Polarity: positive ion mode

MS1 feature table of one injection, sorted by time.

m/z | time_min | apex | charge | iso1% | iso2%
111.016 | 3.52 | 2.9e1 | - | - | -
130.010 | 3.52 | 1.6e1 | - | - | -
112.957 | 3.52 | 1.5e1 | - | - | -
169.975 | 3.52 | 1.3e1 | - | - | -
126.955 | 3.52 | 8.0e0 | - | - | -
100.506 | 3.53 | 1.1e1 | - | - | -
171.991 | 3.53 | 1.0e1 | - | - | -
127.080 | 3.56 | 2.2e1 | - | - | -
130.969 | 3.57 | 4.9e1 | - | - | -
139.022 | 3.57 | 1.0e1 | - | - | -
438.190 | 3.58 | 4.9e1 | - | - | -
112.018 | 3.58 | 1.4e1 | - | - | -
114.971 | 3.59 | 2.0e1 | - | - | -
102.012 | 3.59 | 1.0e1 | - | - | -
159.966 | 3.59 | 8.1e0 | - | - | -
128.951 | 3.59 | 4.9e1 | - | - | -
159.959 | 3.60 | 9.1e0 | - | - | -
263.136 | 3.61 | 5.1e0 | - | - | -
563.133 | 3.62 | 4.3e1 | - | - | -
635.065 | 3.62 | 1.7e1 | - | - | -
614.136 | 3.63 | 1.3e1 | - | - | -
604.120 | 3.63 | 6.1e0 | - | - | -
130.158 | 3.64 | 1.2e1 | - | - | -
438.189 | 3.64 | 4.5e1 | - | - | -
100.510 | 3.65 | 1.1e1 | - | - | -
143.956 | 3.65 | 7.1e0 | - | - | -
102.016 | 3.66 | 1.4e1 | - | - | -
156.966 | 3.66 | 8.1e0 | - | - | -
184.958 | 3.68 | 4.7e0 | - | - | -
467.110 | 3.69 | 4.3e1 | - | - | -
145.928 | 3.69 | 1.2e1 | - | - | -
139.016 | 3.69 | 6.1e0 | - | - | -
158.005 | 3.70 | 2.9e1 | - | - | -
154.998 | 3.70 | 1.2e1 | - | - | -
656.188 | 3.70 | 8.1e0 | - | - | -
147.046 | 3.71 | 1.6e1 | - | - | -
100.507 | 3.72 | 1.2e1 | - | - | -
112.955 | 3.72 | 7.1e0 | - | - | -
437.185 | 3.73 | 2.0e1 | - | - | -
249.043 | 3.73 | 5.8e0 | - | - | -
110.020 | 3.76 | 1.4e1 | - | - | -
410.182 | 3.78 | 5.1e0 | - | - | -
265.153 | 3.79 | 3.0e1 | - | - | -
115.965 | 3.79 | 1.3e1 | - | - | -
117.933 | 3.79 | 5.1e0 | - | - | -
128.951 | 3.80 | 4.6e1 | - | - | -
307.086 | 3.80 | 6.1e0 | - | - | -
100.508 | 3.81 | 1.4e1 | - | - | -
110.016 | 3.81 | 1.0e1 | - | - | -
433.126 | 3.81 | 1.0e1 | - | - | -
680.060 | 3.81 | 2.7e1 | - | - | -
406.163 | 3.81 | 2.6e1 | - | - | -
608.609 | 3.81 | 1.1e1 | - | - | -
129.955 | 3.82 | 5.1e0 | - | - | -
611.112 | 3.83 | 6.1e0 | - | - | -
111.519 | 3.85 | 5.8e0 | - | - | -
128.954 | 3.86 | 4.3e1 | - | - | -
112.015 | 3.86 | 1.2e1 | - | - | -
145.932 | 3.86 | 1.2e1 | - | - | -
114.970 | 3.86 | 9.1e0 | - | - | -
579.136 | 3.87 | 4.5e1 | - | - | -
634.063 | 3.87 | 4.4e1 | - | - | -
1161.293 | 3.87 | 2.7e1 | - | - | -
1214.214 | 3.87 | 1.6e1 | - | - | -
100.510 | 3.88 | 1.2e1 | - | - | -
128.950 | 3.91 | 3.8e1 | - | - | -
723.086 | 3.92 | 4.7e1 | - | - | -
182.976 | 3.92 | 8.1e0 | - | - | -
614.394 | 3.93 | 3.0e1 | - | - | -
515.135 | 3.95 | 4.3e1 | - | - | -
969.669 | 3.95 | 1.2e1 | - | - | -
640.267 | 3.97 | 1.7e1 | - | - | -
169.976 | 3.97 | 9.1e0 | - | - | -
171.994 | 3.97 | 8.1e0 | - | - | -
186.955 | 3.98 | 2.9e1 | - | - | -
112.015 | 3.98 | 1.1e1 | - | - | -
158.001 | 3.99 | 2.4e1 | - | - | -
110.017 | 4.00 | 1.3e1 | - | - | -
156.970 | 4.00 | 8.1e0 | - | - | -
143.959 | 4.00 | 7.1e0 | - | - | -
112.961 | 4.02 | 1.4e1 | - | - | -
102.014 | 4.02 | 1.3e1 | - | - | -
115.969 | 4.06 | 1.0e1 | - | - | -
903.249 | 4.06 | 9.1e0 | - | - | -
117.937 | 4.06 | 8.1e0 | - | - | -
126.952 | 4.06 | 5.1e0 | - | - | -
158.003 | 4.07 | 2.7e1 | - | - | -
208.944 | 4.07 | 6.1e0 | - | - | -
114.967 | 4.08 | 1.4e1 | - | - | -
112.013 | 4.08 | 1.4e1 | - | - | -
547.144 | 4.08 | 4.6e1 | - | - | -
139.993 | 4.10 | 5.1e0 | - | - | -
699.102 | 4.11 | 1.7e1 | - | - | -
102.018 | 4.12 | 1.4e1 | - | - | -
111.020 | 4.13 | 3.7e1 | - | - | -
840.074 | 4.13 | 3.3e1 | - | - | -
481.090 | 4.13 | 2.0e1 | - | - | -
843.113 | 4.13 | 1.1e1 | - | - | -
951.143 | 4.13 | 1.1e1 | - | - | -
431.094 | 4.14 | 5.1e1 | - | - | -
